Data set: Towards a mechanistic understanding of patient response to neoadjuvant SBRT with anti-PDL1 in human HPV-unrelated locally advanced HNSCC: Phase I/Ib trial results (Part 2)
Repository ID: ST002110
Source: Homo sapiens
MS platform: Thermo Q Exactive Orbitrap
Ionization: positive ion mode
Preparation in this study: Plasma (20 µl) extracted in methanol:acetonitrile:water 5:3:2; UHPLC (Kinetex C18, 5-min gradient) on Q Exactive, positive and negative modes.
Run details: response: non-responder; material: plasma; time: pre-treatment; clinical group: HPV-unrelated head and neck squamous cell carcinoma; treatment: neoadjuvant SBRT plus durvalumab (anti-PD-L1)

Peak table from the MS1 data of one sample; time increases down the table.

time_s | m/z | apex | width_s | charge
113 | 176.070 | 1.2e5 | 1 | -
113 | 213.983 | 1.1e5 | 3 | -
113 | 89.059 | 1.1e5 | 8 | -
113 | 340.248 | 1.0e5 | 1 | -
113 | 390.284 | 9.5e4 | 1 | -
113 | 218.978 | 9.4e4 | 5 | -
113 | 164.136 | 7.6e4 | 2 | -
113 | 176.953 | 6.3e4 | 3 | -
113 | 155.994 | 5.7e4 | 1 | -
113 | 103.086 | 5.7e4 | 3 | -
113 | 195.020 | 5.3e4 | 2 | -
113 | 157.994 | 5.2e4 | 4 | -
113 | 104.107 | 4.9e4 | 5 | -
113 | 706.335 | 4.4e4 | 2 | -
114 | 297.645 | 4.1e5 | 3 | 2
114 | 296.146 | 3.2e5 | 3 | 2
114 | 247.153 | 2.7e5 | 2 | -
114 | 525.374 | 2.7e5 | 8 | 1
114 | 215.983 | 2.3e5 | 3 | -
114 | 184.073 | 2.3e5 | 6 | -
114 | 207.101 | 1.7e5 | 3 | -
114 | 174.957 | 1.7e5 | 3 | -
114 | 330.263 | 1.6e5 | 1 | -
114 | 107.070 | 1.5e5 | 3 | -
114 | 524.799 | 1.5e5 | 2 | 2
114 | 185.114 | 1.2e5 | 2 | -
114 | 524.298 | 1.2e5 | 2 | -
114 | 318.657 | 1.0e5 | 2 | -
114 | 116.962 | 9.9e4 | 3 | -
114 | 306.151 | 9.7e4 | 2 | -
114 | 209.013 | 9.6e4 | 4 | -
114 | 143.981 | 8.8e4 | 2 | -
114 | 228.007 | 8.3e4 | 4 | -
114 | 299.269 | 8.2e4 | 1 | -
114 | 102.509 | 8.0e4 | 3 | -
114 | 588.235 | 7.4e4 | 2 | -
114 | 626.352 | 7.1e4 | 1 | -
114 | 158.992 | 5.4e4 | 3 | -
114 | 182.012 | 5.1e4 | 2 | -
114 | 124.956 | 5.1e4 | 2 | -
114 | 599.263 | 5.0e4 | 2 | -
114 | 219.976 | 4.8e4 | 2 | -
114 | 200.018 | 4.7e4 | 2 | -
114 | 201.112 | 4.4e4 | 2 | -
114 | 188.978 | 4.1e4 | 2 | -
114 | 115.015 | 4.0e4 | 3 | -
114 | 317.659 | 3.5e5 | 3 | 2
114 | 701.558 | 3.1e5 | 9 | -
114 | 313.161 | 3.0e5 | 1 | -
114 | 342.263 | 3.0e5 | 2 | 1
114 | 429.151 | 1.9e5 | 1 | -
114 | 336.237 | 1.7e5 | 2 | -
114 | 308.206 | 1.2e5 | 1 | -
114 | 447.115 | 1.2e5 | 1 | -
114 | 178.990 | 1.2e5 | 3 | -
114 | 380.255 | 9.9e4 | 6 | -
114 | 115.086 | 9.6e4 | 2 | -
114 | 209.081 | 9.5e4 | 2 | -
114 | 108.023 | 7.1e4 | 2 | -
114 | 132.055 | 6.1e4 | 9 | -
114 | 157.122 | 6.0e4 | 5 | -
114 | 400.763 | 6.0e4 | 5 | -
114 | 386.289 | 5.8e4 | 1 | -
114 | 619.412 | 5.6e4 | 2 | -
114 | 322.186 | 4.9e4 | 1 | -
114 | 281.138 | 4.2e4 | 4 | -
114 | 508.375 | 3.5e4 | 2 | -
114 | 301.284 | 2.9e5 | 2 | -
114 | 139.112 | 1.1e5 | 2 | -
114 | 264.268 | 1.1e5 | 1 | -
114 | 244.574 | 7.6e4 | 1 | -
114 | 302.214 | 2.3e5 | 1 | 1
114 | 290.268 | 2.0e5 | 1 | -
114 | 136.062 | 5.8e4 | 4 | -
114 | 98.096 | 4.3e4 | 3 | -
114 | 161.096 | 3.5e4 | 1 | -
114 | 401.762 | 3.0e4 | 3 | -
115 | 183.078 | 4.5e5 | 1 | -
115 | 363.216 | 4.3e5 | 2 | 1
115 | 101.071 | 4.1e5 | 11 | -
115 | 95.060 | 1.2e5 | 11 | -
115 | 305.159 | 1.0e5 | 2 | -
115 | 285.289 | 7.0e4 | 2 | -
115 | 171.138 | 6.4e4 | 7 | -
115 | 454.079 | 6.1e4 | 2 | -
115 | 272.258 | 5.3e4 | 1 | -
115 | 760.639 | 4.8e4 | 4 | -
115 | 141.091 | 4.7e4 | 3 | -
115 | 190.049 | 3.1e4 | 2 | -
115 | 418.102 | 4.3e5 | 2 | -
115 | 738.390 | 3.9e5 | 1 | -
115 | 878.499 | 2.6e5 | 2 | 1
115 | 111.044 | 2.6e5 | 2 | -
115 | 419.099 | 2.2e5 | 1 | -
115 | 399.140 | 2.1e5 | 2 | -
115 | 422.099 | 2.1e5 | 1 | -
115 | 856.516 | 2.0e5 | 1 | 1
115 | 142.123 | 1.9e5 | 2 | -
115 | 69.070 | 1.9e5 | 2 | -
115 | 415.104 | 1.6e5 | 1 | -
115 | 367.193 | 1.2e5 | 1 | -
115 | 410.102 | 1.2e5 | 1 | -
115 | 225.159 | 1.1e5 | 1 | -
115 | 404.226 | 1.0e5 | 1 | -
115 | 325.164 | 8.7e4 | 1 | -
115 | 405.149 | 6.8e4 | 2 | -
115 | 786.655 | 6.4e4 | 7 | -
115 | 111.040 | 6.0e4 | 2 | -
115 | 200.164 | 5.7e4 | 2 | -
115 | 242.175 | 5.1e4 | 2 | -
115 | 261.169 | 5.4e4 | 1 | -
116 | 291.179 | 3.3e5 | 2 | -
116 | 356.279 | 2.8e5 | 2 | -
116 | 344.279 | 4.1e5 | 1 | 1
116 | 381.166 | 4.0e5 | 1 | -
116 | 244.190 | 4.0e5 | 2 | -
116 | 251.127 | 2.1e5 | 1 | -
116 | 689.558 | 1.8e5 | 5 | -
116 | 785.652 | 1.8e5 | 5 | -
116 | 255.206 | 1.8e5 | 2 | -
116 | 290.139 | 1.7e5 | 2 | -
116 | 129.127 | 1.7e5 | 2 | -
116 | 426.224 | 1.6e5 | 1 | -
116 | 702.561 | 1.6e5 | 9 | -
116 | 398.193 | 1.5e5 | 1 | -
116 | 403.148 | 1.5e5 | 1 | -
116 | 223.132 | 1.4e5 | 2 | -
116 | 137.096 | 1.3e5 | 2 | -
116 | 368.279 | 1.3e5 | 2 | -
116 | 102.066 | 1.2e5 | 2 | -
116 | 732.608 | 1.1e5 | 4 | -
116 | 209.117 | 1.1e5 | 2 | -
116 | 352.290 | 9.9e4 | 3 | -
116 | 131.962 | 8.7e4 | 7 | -
116 | 676.545 | 8.7e4 | 5 | -
116 | 267.135 | 8.3e4 | 1 | -
116 | 200.237 | 8.0e4 | 1 | -
116 | 787.664 | 7.6e4 | 7 | -
116 | 422.238 | 7.6e4 | 1 | -
116 | 243.158 | 7.5e4 | 2 | -
116 | 904.514 | 7.5e4 | 2 | -
116 | 257.226 | 7.3e4 | 1 | -
116 | 214.253 | 7.2e4 | 2 | -
116 | 462.196 | 7.1e4 | 1 | -
116 | 706.586 | 6.8e4 | 2 | -
116 | 310.154 | 6.2e4 | 2 | -
116 | 172.975 | 5.9e4 | 2 | -
116 | 265.143 | 5.6e4 | 5 | -
116 | 135.080 | 4.4e4 | 2 | -
116 | 83.081 | 4.1e4 | 3 | -
116 | 182.012 | 4.0e4 | 3 | -
116 | 283.262 | 3.4e4 | 2 | -
116 | 147.977 | 4.3e5 | 7 | -
116 | 171.149 | 3.9e5 | 2 | 1
116 | 544.336 | 2.1e5 | 2 | 1
116 | 785.587 | 2.1e5 | 2 | -
116 | 91.006 | 1.8e5 | 2 | -
116 | 155.107 | 1.4e5 | 2 | -
116 | 160.996 | 1.2e5 | 7 | -
116 | 814.686 | 9.9e4 | 11 | -
116 | 347.206 | 8.9e4 | 2 | -
116 | 343.787 | 8.0e4 | 6 | -
116 | 732.553 | 7.4e4 | 8 | -
116 | 211.132 | 7.2e4 | 2 | -
116 | 362.216 | 7.1e4 | 1 | -
116 | 466.264 | 6.5e4 | 1 | -
116 | 123.964 | 5.1e4 | 4 | -
116 | 111.117 | 4.2e4 | 2 | -
116 | 769.592 | 3.9e4 | 6 | -
116 | 235.133 | 3.7e4 | 2 | -
117 | 536.269 | 4.4e5 | 1 | 1
117 | 358.294 | 2.3e5 | 1 | -
117 | 541.225 | 2.0e5 | 1 | -
117 | 788.610 | 1.8e5 | 7 | -
117 | 519.243 | 1.4e5 | 1 | -
117 | 759.634 | 9.6e4 | 4 | -
117 | 392.227 | 4.9e4 | 2 | -
117 | 82.997 | 4.5e4 | 6 | -
117 | 83.082 | 4.1e4 | 3 | -
117 | 199.133 | 4.0e4 | 2 | -
117 | 632.806 | 3.7e4 | 2 | -
117 | 370.294 | 2.2e5 | 2 | -
117 | 330.245 | 1.1e5 | 1 | -
117 | 812.671 | 9.8e4 | 5 | -
117 | 914.559 | 9.7e4 | 2 | -
117 | 177.091 | 6.2e4 | 1 | -
117 | 151.111 | 4.9e4 | 5 | -
117 | 228.268 | 4.4e4 | 2 | -
117 | 813.619 | 4.3e4 | 6 | -
117 | 83.123 | 4.0e4 | 6 | -
117 | 394.295 | 4.0e4 | 2 | -
117 | 254.247 | 3.6e4 | 2 | -
117 | 352.792 | 3.5e4 | 3 | -
117 | 744.586 | 3.2e4 | 3 | -
117 | 91.054 | 3.1e4 | 2 | -
117 | 799.667 | 2.4e4 | 4 | -
118 | 475.146 | 1.1e5 | 2 | -
118 | 208.096 | 9.8e4 | 2 | -
118 | 854.474 | 7.1e4 | 1 | -
118 | 477.143 | 5.1e4 | 2 | -
118 | 273.169 | 3.1e5 | 2 | 1
118 | 113.517 | 2.2e5 | 2 | -
118 | 443.214 | 1.8e5 | 2 | -
118 | 256.190 | 1.2e5 | 1 | -
118 | 275.148 | 1.1e5 | 2 | -
118 | 114.516 | 1.0e5 | 3 | -
118 | 859.428 | 1.0e5 | 2 | -
118 | 457.183 | 1.0e5 | 2 | -
118 | 302.305 | 8.3e4 | 1 | -
118 | 734.568 | 8.2e4 | 6 | -
118 | 425.235 | 4.7e4 | 2 | -
118 | 815.691 | 4.0e4 | 3 | -
118 | 133.960 | 4.0e4 | 6 | -
118 | 788.670 | 3.6e4 | 3 | -
118 | 514.358 | 3.5e4 | 1 | -
118 | 836.614 | 2.5e4 | 5 | -
118 | 396.310 | 2.0e4 | 1 | -
118 | 810.600 | 2.3e5 | 2 | 1
118 | 297.167 | 1.5e5 | 1 | -
118 | 766.573 | 8.9e4 | 5 | 1
118 | 768.588 | 8.3e4 | 2 | -
118 | 129.091 | 7.8e4 | 2 | -
118 | 379.079 | 6.5e4 | 2 | -
118 | 292.175 | 6.2e4 | 2 | -
118 | 510.354 | 6.1e4 | 2 | -
118 | 227.200 | 5.2e4 | 2 | -
118 | 112.519 | 4.2e4 | 2 | -
118 | 345.191 | 4.1e4 | 2 | -
118 | 717.590 | 4.1e4 | 6 | -
118 | 834.599 | 3.3e4 | 7 | -
118 | 184.068 | 3.2e4 | 2 | -
118 | 809.650 | 3.1e4 | 2 | -
118 | 270.315 | 3.1e4 | 1 | -
118 | 546.353 | 2.4e4 | 2 | -
118 | 125.096 | 2.2e4 | 4 | -
118 | 466.328 | 1.8e4 | 3 | -
119 | 784.584 | 4.5e5 | 6 | -
119 | 343.295 | 4.3e5 | 2 | 1
119 | 807.572 | 4.0e5 | 9 | 1
119 | 158.998 | 2.7e5 | 7 | -
119 | 813.683 | 2.3e5 | 9 | -
119 | 731.605 | 2.1e5 | 7 | -
119 | 811.667 | 2.0e5 | 7 | -
119 | 729.589 | 1.6e5 | 7 | 1
119 | 186.131 | 1.5e5 | 2 | -
119 | 343.285 | 1.4e5 | 4 | -
119 | 571.899 | 1.0e5 | 2 | -
119 | 214.180 | 1.0e5 | 1 | -
119 | 812.614 | 1.0e5 | 10 | -
119 | 756.552 | 9.6e4 | 10 | 1
119 | 594.311 | 7.8e4 | 1 | -
119 | 764.522 | 6.7e4 | 2 | 1
119 | 213.196 | 6.6e4 | 2 | -
119 | 227.164 | 6.1e4 | 1 | -
119 | 193.122 | 6.1e4 | 3 | -
119 | 690.562 | 5.7e4 | 8 | -
119 | 85.067 | 5.7e4 | 2 | -
119 | 789.616 | 5.3e4 | 9 | -
119 | 757.621 | 5.0e4 | 4 | -
119 | 209.153 | 4.6e4 | 1 | -
119 | 772.584 | 4.4e4 | 4 | -
119 | 446.237 | 4.0e4 | 2 | -
119 | 147.065 | 3.9e4 | 1 | -
119 | 338.341 | 3.9e4 | 3 | -
119 | 205.122 | 3.3e4 | 4 | -
119 | 311.221 | 2.9e4 | 2 | -
119 | 104.107 | 2.7e4 | 5 | -
119 | 213.983 | 2.2e4 | 2 | -
119 | 746.568 | 2.1e4 | 3 | -
119 | 381.075 | 1.9e4 | 2 | -
119 | 480.344 | 1.8e5 | 3 | 1
119 | 372.310 | 1.2e5 | 1 | -
119 | 423.288 | 5.7e4 | 2 | -
119 | 332.261 | 3.8e4 | 1 | -
119 | 148.987 | 3.3e4 | 5 | -
119 | 569.256 | 4.4e5 | 2 | 1
119 | 304.299 | 2.5e5 | 2 | 1
119 | 725.556 | 3.4e4 | 10 | -
120 | 547.274 | 3.4e5 | 2 | 1
120 | 156.138 | 8.8e4 | 2 | -
120 | 258.279 | 7.2e4 | 2 | -
120 | 499.250 | 2.8e4 | 2 | -
120 | 331.247 | 3.4e5 | 2 | 1
120 | 398.326 | 4.7e4 | 1 | -
120 | 358.277 | 4.6e4 | 1 | -
120 | 352.224 | 4.0e4 | 2 | -
120 | 494.295 | 3.8e4 | 2 | -
120 | 277.128 | 3.6e4 | 1 | -
120 | 197.165 | 2.5e4 | 3 | -
120 | 295.226 | 2.9e5 | 2 | 1
120 | 353.229 | 1.8e5 | 2 | 1
120 | 403.232 | 6.9e4 | 2 | -
120 | 420.258 | 5.6e4 | 1 | -
120 | 348.274 | 4.1e4 | 2 | -
120 | 277.216 | 2.7e4 | 2 | -
120 | 225.196 | 1.3e4 | 1 | -
120 | 172.956 | 1.2e4 | 4 | -
121 | 424.341 | 2.5e5 | 1 | 1
121 | 272.258 | 4.1e4 | 2 | -
121 | 163.112 | 2.9e4 | 1 | -
121 | 548.370 | 2.2e4 | 3 | -
121 | 132.035 | 2.0e4 | 2 | -
121 | 270.206 | 1.9e4 | 2 | -
121 | 833.586 | 1.8e4 | 4 | -
121 | 79.021 | 1.2e4 | 2 | -
121 | 199.169 | 1.1e4 | 2 | -
121 | 429.247 | 3.0e5 | 1 | 1
121 | 492.316 | 1.5e5 | 2 | 1
121 | 212.020 | 6.0e4 | 1 | -
121 | 256.299 | 4.1e4 | 2 | -
121 | 136.022 | 2.7e4 | 2 | -
121 | 828.551 | 2.3e4 | 7 | 1
121 | 327.216 | 2.2e4 | 3 | -
121 | 718.593 | 1.6e4 | 2 | -
121 | 69.070 | 1.1e4 | 1 | -
121 | 233.914 | 1.1e4 | 5 | -
122 | 194.117 | 2.1e5 | 1 | 1
122 | 622.342 | 1.5e5 | 1 | 1
122 | 627.298 | 9.5e4 | 2 | -
122 | 750.542 | 9.4e3 | 5 | -
122 | 228.195 | 3.8e5 | 2 | 1
122 | 250.177 | 2.5e4 | 2 | -
122 | 211.169 | 2.2e4 | 2 | -
122 | 193.158 | 1.8e4 | 2 | -
122 | 773.587 | 1.4e4 | 4 | -
122 | 647.510 | 1.2e4 | 3 | -
122 | 506.360 | 1.1e4 | 2 | -
122 | 144.931 | 9.2e3 | 8 | -
122 | 294.227 | 8.4e3 | 4 | -
122 | 797.587 | 8.4e3 | 2 | -
122 | 137.096 | 8.2e3 | 2 | -
122 | 597.287 | 3.4e5 | 2 | 1
122 | 575.305 | 3.3e5 | 2 | 1
122 | 400.341 | 1.7e5 | 2 | 1
122 | 526.264 | 6.3e4 | 2 | -
122 | 463.232 | 5.4e4 | 2 | -
122 | 746.567 | 6.3e3 | 4 | -
123 | 332.330 | 5.0e4 | 3 | 1
123 | 432.310 | 3.2e4 | 2 | 1
123 | 750.390 | 1.6e4 | 2 | -
123 | 414.300 | 1.6e4 | 1 | -
123 | 90.507 | 1.1e4 | 3 | -
123 | 426.357 | 2.0e5 | 2 | 1
123 | 279.093 | 5.9e4 | 2 | -
123 | 283.237 | 2.7e4 | 2 | -
123 | 223.063 | 1.1e4 | 2 | -
124 | 255.206 | 7.4e3 | 2 | -
124 | 296.229 | 6.5e3 | 2 | -
124 | 650.374 | 1.7e5 | 2 | 1
124 | 655.329 | 1.3e5 | 2 | -
124 | 251.127 | 9.3e4 | 2 | -
124 | 331.247 | 6.5e4 | 2 | -
124 | 450.320 | 6.4e4 | 3 | 1
124 | 305.222 | 2.7e4 | 2 | -
124 | 472.303 | 9.5e3 | 2 | -
124 | 145.022 | 7.4e3 | 5 | -
124 | 795.573 | 6.8e3 | 4 | -
124 | 540.364 | 6.8e3 | 2 | -
125 | 326.377 | 2.0e4 | 2 | -
125 | 633.347 | 1.9e4 | 2 | -
125 | 814.626 | 1.2e4 | 7 | -
125 | 511.358 | 6.8e3 | 4 | -
125 | 284.330 | 1.5e4 | 4 | -
125 | 194.154 | 1.4e4 | 3 | -
125 | 225.196 | 4.0e4 | 2 | -
125 | 371.326 | 3.2e4 | 2 | -
125 | 848.520 | 9.6e3 | 7 | -
126 | 158.154 | 2.8e5 | 2 | -
126 | 209.153 | 1.1e5 | 2 | -
126 | 821.494 | 1.1e4 | 4 | -
126 | 145.040 | 4.7e3 | 2 | -
126 | 247.166 | 4.1e3 | 3 | -
126 | 105.042 | 1.4e5 | 20 | -
126 | 241.227 | 9.5e3 | 2 | -
127 | 432.237 | 2.9e5 | 2 | 1
127 | 437.193 | 1.3e5 | 2 | 1
127 | 453.167 | 6.5e4 | 2 | -
127 | 460.268 | 5.0e4 | 2 | -
127 | 119.085 | 3.5e4 | 2 | -
127 | 135.080 | 1.7e4 | 4 | -
127 | 299.148 | 1.5e4 | 1 | -
127 | 310.310 | 6.7e3 | 6 | -
127 | 286.143 | 8.6e4 | 2 | -
127 | 281.138 | 1.4e4 | 2 | -
127 | 252.908 | 3.8e3 | 4 | -
127 | 678.405 | 4.8e4 | 2 | -
127 | 811.408 | 4.7e4 | 2 | -
127 | 806.452 | 4.2e4 | 2 | -
127 | 822.491 | 9.8e3 | 4 | -
128 | 300.289 | 1.3e4 | 2 | -
128 | 197.165 | 2.8e5 | 2 | 1
129 | 105.042 | 1.7e5 | 2 | -
129 | 113.071 | 4.7e4 | 2 | -
129 | 81.045 | 4.7e4 | 2 | -
129 | 460.269 | 2.9e4 | 2 | -
129 | 428.373 | 1.1e4 | 2 | -
129 | 212.201 | 9.7e4 | 2 | -
129 | 163.132 | 6.8e3 | 2 | -
130 | 846.492 | 6.5e3 | 5 | -
131 | 307.187 | 1.7e4 | 2 | -
